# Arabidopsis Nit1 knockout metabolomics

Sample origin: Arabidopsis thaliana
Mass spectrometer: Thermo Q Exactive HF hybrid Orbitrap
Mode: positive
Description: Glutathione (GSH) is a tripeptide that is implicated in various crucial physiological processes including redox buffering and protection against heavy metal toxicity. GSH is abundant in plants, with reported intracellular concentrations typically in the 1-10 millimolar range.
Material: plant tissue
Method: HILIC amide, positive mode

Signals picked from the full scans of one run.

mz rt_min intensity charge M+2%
745.502 3.65 1.2e6 - -
155.143 3.65 1.1e6 1 -
577.520 3.65 1.0e6 - -
109.101 3.65 9.1e5 - -
500.155 3.65 8.9e5 - -
61.040 3.65 8.7e5 - -
114.055 3.65 7.6e5 - -
342.176 3.65 7.3e5 - -
127.112 3.65 6.6e5 - -
333.191 3.65 6.5e5 - -
153.127 3.65 6.4e5 - -
202.126 3.65 6.4e5 1 24
579.535 3.65 6.3e5 - -
227.128 3.65 6.2e5 - -
209.117 3.65 5.9e5 - -
205.050 3.65 5.5e5 - -
778.538 3.66 3.8e6 1 -
146.063 3.68 4.4e6 - -
88.076 3.68 3.1e6 - -
350.093 3.68 6.1e5 - -
118.065 3.69 2.0e6 - -
104.107 3.71 1.4e6 - -
61.040 3.72 1.2e6 - -
84.044 3.72 1.1e6 - -
106.050 3.72 6.1e5 - -
146.064 3.73 3.9e6 - -
154.050 3.73 1.3e6 - -
361.150 3.73 7.7e5 - -
373.128 3.73 6.0e5 - -
343.118 3.73 5.4e5 - -
118.065 3.76 1.7e6 - -
214.080 3.78 7.0e5 - -
88.076 3.80 3.3e6 - -
233.059 3.80 9.5e5 1 -
144.982 3.81 2.8e6 - -
199.097 3.81 7.9e5 - -
61.040 3.83 1.1e6 - -
230.103 3.86 1.1e6 1 -
470.145 3.87 9.8e5 - -
84.044 3.87 9.0e5 - -
389.158 3.87 8.7e5 1 -
144.982 3.87 2.9e6 - -
282.155 3.88 1.1e6 1 -
61.040 3.88 1.1e6 - -
303.084 3.88 8.4e5 1 -
85.065 3.88 6.3e5 - -
88.076 3.92 3.1e6 - -
144.982 3.92 2.9e6 - -
756.554 3.95 3.4e6 1 -
146.063 3.95 3.2e6 - -
106.050 3.95 6.3e5 - -
124.039 3.97 1.9e6 - -
61.040 3.97 1.0e6 - -
101.079 3.97 6.4e5 - -
345.084 3.98 6.0e5 - -
88.076 4.01 3.2e6 - -
142.123 4.02 6.4e5 - -
116.071 4.02 6.9e5 1 -
104.107 4.04 9.9e5 - -
118.065 4.05 1.9e6 - -
162.055 4.07 1.7e6 1 -
381.044 4.07 7.4e5 - -
312.166 4.07 6.4e5 - -
171.121 4.07 5.7e5 - -
106.050 4.08 6.6e5 - -
362.064 4.08 6.4e5 1 -
406.208 4.10 1.0e6 - -
427.137 4.10 1.0e6 - -
146.064 4.14 3.2e6 - -
188.128 4.14 3.1e6 - -
335.110 4.14 1.2e6 1 7
92.037 4.14 1.1e6 1 -
135.102 4.14 8.6e5 1 -
720.554 4.14 8.1e5 1 11
142.123 4.14 7.8e5 1 -
319.137 4.14 7.1e5 1 -
106.050 4.14 5.8e5 - -
225.087 4.16 6.4e5 1 -
144.982 4.17 2.9e6 - -
104.107 4.17 1.6e6 - -
270.119 4.19 8.9e5 - -
156.102 4.19 7.2e5 - -
88.076 4.20 3.1e6 - -
327.012 4.21 2.7e6 1 6
291.048 4.21 8.8e5 - -
409.184 4.21 8.2e5 1 -
311.038 4.21 6.3e5 1 -
275.074 4.21 5.3e5 - -
401.121 4.23 1.9e6 1 7
184.064 4.23 1.9e6 1 5
425.157 4.23 1.2e6 - -
411.105 4.23 1.2e6 1 -
92.037 4.23 9.3e5 - -
437.107 4.23 7.5e5 1 13
222.020 4.23 7.2e5 - -
226.084 4.23 6.6e5 - -
421.133 4.23 6.1e5 1 -
144.982 4.25 3.5e6 - -
318.155 4.25 2.4e6 1 -
230.990 4.25 2.0e6 1 7
